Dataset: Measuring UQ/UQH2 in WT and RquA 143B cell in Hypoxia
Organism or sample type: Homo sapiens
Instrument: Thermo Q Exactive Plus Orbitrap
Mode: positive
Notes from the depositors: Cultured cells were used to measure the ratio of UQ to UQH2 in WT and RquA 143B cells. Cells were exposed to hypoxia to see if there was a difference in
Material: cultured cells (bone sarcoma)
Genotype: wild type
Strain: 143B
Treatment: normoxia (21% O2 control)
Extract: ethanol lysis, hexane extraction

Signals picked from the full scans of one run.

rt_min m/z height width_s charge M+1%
2.66 791.562 5.5e4 3 - -
2.66 741.565 7.1e4 1 - -
2.66 858.598 5.5e4 2 - -
2.67 860.497 9.1e4 12 - -
2.67 797.599 7.2e4 1 - -
2.67 858.611 6.9e4 1 - -
2.67 753.035 5.4e4 12 - -
2.67 760.957 6.7e4 2 - -
2.67 906.599 4.3e4 3 - -
2.68 749.572 5.0e4 3 - -
2.68 801.050 4.2e4 6 - -
2.68 765.551 5.3e4 1 - -
2.68 773.599 1.0e5 1 - -
2.68 824.589 6.8e4 5 - -
2.68 816.547 5.4e4 2 - -
2.68 822.615 4.6e4 2 - -
2.68 749.582 5.6e4 4 - -
2.69 707.797 4.5e4 13 - -
2.69 758.216 4.2e4 6 - -
2.69 761.213 6.2e4 13 - -
2.69 800.548 5.6e4 3 - -
2.69 845.535 4.3e4 1 - -
2.69 630.550 4.3e4 11 - -
2.69 858.613 6.5e4 3 - -
2.70 741.551 7.0e4 6 - -
2.70 774.530 1.4e5 64 - -
2.70 800.545 7.7e4 4 - -
2.70 743.569 5.2e4 22 - -
2.70 814.557 4.5e4 2 - -
2.70 741.546 6.7e4 2 - -
2.70 725.529 6.5e4 18 - -
2.70 706.209 4.7e4 7 - -
2.70 745.045 4.2e4 11 - -
2.71 758.053 4.6e4 2 - -
2.71 799.663 5.7e4 6 - -
2.71 760.357 1.7e5 21 - -
2.71 786.297 1.0e5 1 - -
2.71 816.548 6.0e4 1 - -
2.71 845.541 4.2e4 1 - -
2.71 786.365 9.4e4 1 - -
2.72 781.573 1.1e5 2 - -
2.72 707.797 5.0e4 4 - -
2.72 870.550 5.0e4 6 1 66
2.73 861.505 4.7e4 4 - -
2.74 798.561 1.2e5 1 - -
2.74 786.296 9.9e4 1 - -
2.74 706.869 4.1e4 2 - -
2.74 798.544 1.1e5 1 - -
2.74 775.541 6.3e4 1 - -
2.74 738.533 4.8e4 7 - -
2.74 831.569 4.1e4 2 - -
2.75 765.550 7.1e4 2 - -
2.75 887.543 4.5e4 1 - -
2.75 769.047 4.5e4 1 - -
2.75 887.556 4.9e4 2 - -
2.75 789.047 4.8e4 1 - -
2.75 816.550 4.4e4 1 - -
2.75 710.550 6.5e4 49 - -
2.76 781.566 1.3e5 3 - -
2.76 775.532 7.8e4 2 - -
2.76 858.614 6.2e4 1 - -
2.76 760.808 1.5e5 28 - -
2.76 706.746 8.6e4 42 - -
2.76 800.536 7.0e4 2 - -
2.76 906.609 4.7e4 1 - -
2.76 779.045 4.5e4 1 - -
2.76 706.795 1.2e5 59 - -
2.76 791.581 7.6e4 1 - -
2.76 824.592 6.3e4 4 - -
2.76 793.066 4.8e4 3 - -
2.76 743.564 4.4e4 1 - -
2.77 781.576 1.1e5 3 - -
2.77 822.619 5.6e4 2 - -
2.77 714.549 4.6e4 1 - -
2.77 860.505 7.8e4 1 - -
2.77 765.534 8.6e4 2 - -
2.77 749.572 5.6e4 1 - -
2.77 775.031 5.0e4 7 - -
2.77 786.997 4.2e4 2 - -
2.78 850.548 5.3e4 21 - -
2.79 775.529 8.1e4 1 - -
2.79 799.545 4.8e4 5 - -
2.79 773.591 1.1e5 5 - -
2.79 780.051 6.7e4 5 - -
2.79 797.611 5.8e4 1 - -
2.79 773.596 1.0e5 3 - -
2.79 775.542 5.8e4 2 - -
2.79 707.285 5.2e4 2 - -
2.79 760.957 6.9e4 1 - -
2.79 887.543 5.0e4 3 - -
2.80 786.296 1.0e5 2 - -
2.80 860.493 7.0e4 1 - -
2.80 767.046 4.3e4 18 - -
2.80 800.546 7.1e4 2 2 53
2.80 714.466 6.0e4 1 - -
2.80 745.046 4.2e4 15 - -
2.80 706.282 1.3e5 56 - -
2.80 678.527 1.2e5 7 - -
2.80 862.634 7.6e4 1 - -
2.80 726.543 7.6e4 14 - -
2.80 765.533 7.4e4 2 - -
2.80 861.508 4.8e4 5 - -
2.80 765.549 5.9e4 3 - -
2.81 781.565 1.2e5 3 - -
2.81 749.580 5.5e4 3 - -
2.81 799.663 4.9e4 2 - -
2.81 798.575 9.9e4 1 - -
2.81 793.066 4.3e4 2 - -
2.82 797.601 6.1e4 3 - -
2.82 786.998 4.1e4 1 1 65
2.82 859.598 4.1e4 4 - -
2.82 750.546 9.5e4 16 - -
2.83 791.579 8.3e4 4 - -
2.83 819.606 7.6e4 12 - -
2.84 775.542 6.3e4 2 - -
2.84 870.549 5.1e4 4 - -
2.84 773.590 1.1e5 5 - -
2.84 824.589 5.9e4 1 - -
2.84 799.533 5.0e4 1 - -
2.84 743.574 4.2e4 1 - -
2.84 793.068 4.4e4 2 - -
2.84 906.609 4.2e4 3 - -
2.85 887.553 5.6e4 3 - -
2.85 630.548 4.6e4 17 - -
2.85 798.580 1.0e5 1 - -
2.85 707.797 4.7e4 10 - -
2.85 762.035 4.2e4 26 - -
2.86 724.528 9.1e4 22 - -
2.86 816.535 4.8e4 1 - -
2.86 904.588 4.7e4 7 - -
2.86 731.575 1.7e5 9 - -
2.86 886.522 6.3e4 18 - -
2.86 758.053 4.2e4 6 - -
2.87 751.546 6.9e4 5 - -
2.87 741.550 6.9e4 11 - -
2.87 677.544 4.4e4 18 - -
2.87 694.571 8.3e4 4 - -
2.87 765.531 9.1e4 2 - -
2.87 797.604 5.8e4 2 - -
2.87 798.548 1.0e5 1 - -
2.87 775.541 5.7e4 2 - -
2.87 779.050 4.0e4 2 - -
2.88 780.047 4.8e4 1 - -
2.88 664.532 7.7e4 1 - -
2.89 828.552 5.9e4 15 - -
2.89 845.533 4.4e4 1 - -
2.89 781.567 1.3e5 5 - -
2.89 797.612 7.3e4 4 - -
2.89 882.601 4.1e4 1 - -
2.89 733.289 5.3e4 1 - -
2.89 799.663 6.7e4 7 - -
2.89 838.615 6.1e4 3 - -
2.89 769.053 4.7e4 3 - -
2.89 775.030 4.1e4 3 - -
2.89 706.869 4.0e4 2 - -
2.89 824.593 5.8e4 8 - -
2.90 858.598 6.2e4 5 - -
2.90 800.535 7.7e4 2 - -
2.90 766.041 6.9e4 15 - -
2.90 629.550 1.2e5 128 - -
2.90 844.537 8.7e4 19 - -
2.90 800.540 7.9e4 5 - -
2.90 799.540 4.1e4 1 - -
2.90 761.212 5.0e4 3 - -
2.90 889.570 4.8e4 2 - -
2.91 721.559 9.3e4 23 - -
2.91 714.538 6.6e4 22 - -
2.91 863.635 4.8e4 7 - -
2.91 775.530 7.6e4 1 - -
2.91 765.547 5.9e4 1 - -
2.91 789.040 4.1e4 1 - -
2.91 786.998 4.1e4 6 - -
2.92 886.523 4.9e4 4 - -
2.92 887.548 5.6e4 1 - -
2.92 775.543 5.9e4 7 - -
2.92 749.578 5.6e4 8 - -
2.92 822.623 4.2e4 5 - -
2.92 732.902 4.2e4 2 - -
2.93 679.533 5.6e4 9 - -
2.93 769.056 4.3e4 5 - -
2.93 798.541 1.0e5 1 1 42
2.93 816.529 5.3e4 1 - -
2.93 734.297 5.3e4 9 - -
2.93 854.566 6.7e4 1 - -
2.94 738.532 5.7e4 2 - -
2.94 779.048 4.5e4 2 - -
2.94 664.441 9.6e4 0 - -
2.94 731.570 1.3e5 2 - -
2.94 876.555 4.7e4 10 - -
2.95 780.052 5.2e4 5 - -
2.95 758.050 4.6e4 7 - -
2.95 904.588 4.5e4 2 - -
2.95 664.530 7.1e4 21 - -
2.95 854.565 6.6e4 19 - -
2.95 870.553 6.0e4 12 - -
2.96 835.599 1.0e5 6 - -
2.96 838.614 6.4e4 3 - -
2.96 860.498 8.9e4 2 - -
2.96 821.614 1.6e5 26 - -
2.96 775.534 5.7e4 1 - -
2.96 858.616 6.9e4 1 - -
2.97 741.552 7.0e4 6 - -
2.97 751.543 6.5e4 8 - -
2.97 679.531 5.3e4 1 - -
2.97 861.508 4.9e4 1 - -
2.97 685.208 4.3e4 14 - -
2.97 707.797 4.5e4 12 - -
2.97 799.548 4.5e4 1 - -
2.97 793.063 4.5e4 5 - -
2.98 860.510 6.6e4 2 - -
2.98 732.902 4.7e4 3 - -
2.98 800.546 8.0e4 1 - -
2.98 761.213 5.2e4 5 - -
2.98 802.549 4.9e4 1 - -
2.98 882.601 4.2e4 2 - -
2.99 775.524 6.3e4 1 - -
2.99 858.598 5.9e4 5 - -
2.99 731.573 1.5e5 2 - -
2.99 773.584 1.0e5 2 - -
2.99 838.607 5.8e4 3 - -
3.00 816.693 6.9e4 16 - -
3.00 805.555 8.0e4 3 - -
3.00 824.590 5.6e4 1 - -
3.00 822.611 4.0e4 1 - -
3.00 797.609 8.0e4 6 - -
3.00 743.565 5.7e4 13 - -
3.00 679.538 5.6e4 3 - -
3.00 863.635 5.3e4 1 - -
3.01 761.038 7.0e4 88 - -
3.01 860.511 5.9e4 1 - -
3.01 816.515 5.8e4 2 - -
3.01 904.589 4.1e4 3 - -
3.01 801.552 6.0e4 18 - -
3.01 760.957 5.9e4 2 - -
3.01 765.530 9.3e4 6 - -
3.01 749.595 7.5e4 1 - -
3.01 860.498 7.4e4 4 - -
3.01 775.030 4.7e4 3 - -
3.01 889.574 4.4e4 3 - -
3.02 800.549 6.5e4 2 - -
3.02 805.559 6.9e4 1 - -
3.02 758.056 4.9e4 2 - -
3.02 855.567 4.6e4 5 - -
3.02 861.508 4.8e4 3 - -
3.03 786.296 1.0e5 2 - -
3.03 858.615 6.4e4 1 - -
3.03 732.903 5.0e4 1 - -
3.03 734.296 4.8e4 2 - -
3.03 793.062 4.6e4 2 - -
3.03 749.581 6.7e4 2 - -
3.03 863.633 4.1e4 0 - -
3.03 848.549 4.5e4 1 - -
3.03 859.601 5.6e4 4 - -
3.04 798.579 8.3e4 1 - -
3.04 761.214 5.3e4 2 - -
3.04 752.034 4.3e4 1 - -
3.04 664.450 5.4e4 1 - -
3.04 800.538 9.7e4 6 - -
3.04 824.591 5.7e4 2 - -
3.04 802.555 4.5e4 2 - -
3.05 749.595 7.5e4 1 - -
3.05 773.579 9.8e4 1 - -
3.05 743.569 5.7e4 2 - -
3.05 863.634 4.2e4 1 - -
3.05 799.546 4.1e4 2 - -
3.05 838.618 4.9e4 1 - -
3.06 775.539 5.4e4 2 - -
3.06 750.546 8.1e4 4 - -
3.06 858.616 7.5e4 1 - -
3.06 773.594 1.2e5 5 - -
3.06 805.549 8.8e4 9 - -
3.06 741.547 5.8e4 1 - -
3.06 732.902 5.1e4 3 - -
3.06 835.608 8.4e4 3 - -
3.07 760.957 6.0e4 2 - -
3.07 797.605 7.6e4 1 - -
3.07 764.606 1.2e5 2 - -
3.07 765.542 7.4e4 4 - -
3.07 824.599 6.4e4 1 - -
3.07 773.584 9.0e4 1 - -
3.08 786.296 1.0e5 2 - -
3.08 876.554 4.2e4 2 - -
3.08 805.560 8.0e4 1 - -
3.08 762.032 4.1e4 3 - -
3.08 749.585 7.7e4 3 - -
3.08 738.534 5.0e4 5 - -
3.08 758.047 4.3e4 3 - -
3.08 800.538 8.2e4 1 - -
3.08 858.601 7.6e4 5 - -
3.09 800.552 6.1e4 1 - -
3.09 664.450 4.8e4 1 - -
3.09 612.608 4.2e4 2 - -
3.09 749.602 8.2e4 2 - -
3.09 886.522 5.7e4 15 - -
3.09 863.633 5.3e4 3 - -
3.09 679.537 5.3e4 5 - -
3.09 760.356 1.3e5 2 - -
3.09 764.599 1.2e5 7 - -
3.09 786.901 9.0e4 49 - -
3.10 805.557 8.6e4 1 - -
3.10 774.546 8.5e4 1 1 66
3.11 612.608 4.4e4 1 - -
3.11 835.600 1.0e5 7 - -
3.11 760.808 1.3e5 8 1 48
3.11 732.772 1.2e5 33 - -
3.11 685.434 4.1e4 3 - -
3.12 760.356 1.1e5 1 - -
3.12 824.603 6.1e4 1 - -
3.12 828.555 5.5e4 2 - -
3.12 800.548 8.2e4 2 - -
3.13 838.609 6.9e4 5 - -
3.13 732.902 6.1e4 20 - -
3.13 733.285 6.7e4 2 - -
3.13 793.062 4.3e4 2 - -
3.13 741.554 7.1e4 8 - -
3.14 802.550 4.2e4 3 - -
3.14 822.621 4.6e4 2 - -
3.14 749.596 8.2e4 2 - -
3.14 858.616 7.2e4 1 - -
3.14 774.524 9.3e4 4 - -
3.14 797.620 8.1e4 2 - -
3.14 760.214 7.3e4 15 - -
3.15 798.566 9.7e4 1 - -
3.15 738.532 4.7e4 1 - -
3.15 863.631 5.4e4 2 - -
3.16 787.000 4.4e4 5 - -
3.16 780.051 5.1e4 18 - -
3.16 750.546 9.4e4 6 - -
3.16 805.563 6.0e4 1 - -
3.16 760.957 5.7e4 3 - -
3.16 762.032 4.6e4 5 - -
3.16 861.504 4.6e4 6 - -
3.17 743.565 6.0e4 9 - -
3.17 859.599 4.3e4 6 - -
3.17 838.618 5.9e4 2 - -
3.17 816.565 5.4e4 2 - -
3.17 739.526 4.1e4 4 - -
3.17 876.554 5.2e4 17 - -
3.18 765.543 7.4e4 1 - -
3.18 797.619 8.9e4 2 - -
3.18 694.573 7.0e4 1 - -
3.19 828.555 5.4e4 5 - -
3.19 863.631 4.9e4 3 - -
3.19 760.356 1.2e5 4 - -
3.19 799.665 5.0e4 5 - -
3.20 775.536 6.4e4 5 - -
3.20 798.595 9.5e4 1 - -
3.20 802.560 4.3e4 1 - -
3.20 816.507 5.5e4 2 - -
3.20 678.535 1.3e5 26 - -
3.20 838.631 7.0e4 1 - -
3.21 774.525 9.6e4 3 - -
3.22 760.957 5.5e4 1 1 44
3.22 765.532 8.2e4 2 - -
3.22 845.532 4.4e4 1 - -
3.22 798.547 8.2e4 1 - -
3.23 764.593 1.2e5 2 - -
3.23 773.591 9.6e4 1 - -
3.23 749.580 7.1e4 1 - -
3.23 738.534 4.2e4 1 - -
3.23 765.547 5.2e4 1 - -
3.23 838.609 5.6e4 3 - -
3.23 848.562 4.2e4 0 - -
3.23 802.553 4.1e4 2 - -
3.23 799.664 5.0e4 1 - -
3.23 793.060 4.8e4 1 - -
3.24 750.548 8.8e4 17 - -
3.24 786.999 4.0e4 1 - -
3.24 760.957 6.0e4 1 - -
3.25 732.826 1.6e5 52 1 44
3.25 684.204 6.4e4 55 - -
3.25 743.564 5.6e4 4 - -
3.25 775.539 5.4e4 2 - -
3.25 752.034 4.5e4 9 - -
3.25 822.623 4.3e4 1 - -
3.25 733.775 4.1e4 1 - -
3.25 760.356 1.1e5 3 - -
3.25 773.596 1.1e5 5 - -
3.25 760.808 1.0e5 1 - -
3.25 850.550 5.0e4 19 - -
3.25 758.853 4.0e4 3 - -
3.26 824.591 6.2e4 7 - -
3.26 764.596 1.2e5 1 - -
3.26 816.567 4.7e4 1 - -
3.26 801.053 4.4e4 2 - -
3.26 774.546 9.1e4 4 - -
3.26 797.623 9.0e4 1 - -
3.26 863.643 5.1e4 7 - -
3.26 805.561 7.7e4 6 - -
3.26 679.537 5.5e4 21 - -
3.27 865.579 4.9e4 2 - -
3.27 799.671 4.2e4 4 - -
3.27 764.606 1.3e5 4 - -
3.27 765.530 8.6e4 5 - -
3.27 858.600 6.0e4 23 - -
3.27 630.547 5.0e4 4 1 50
3.27 845.533 4.1e4 1 - -
3.27 798.543 1.0e5 1 1 47
3.28 800.538 9.7e4 17 - -
3.28 779.048 5.8e4 2 - -
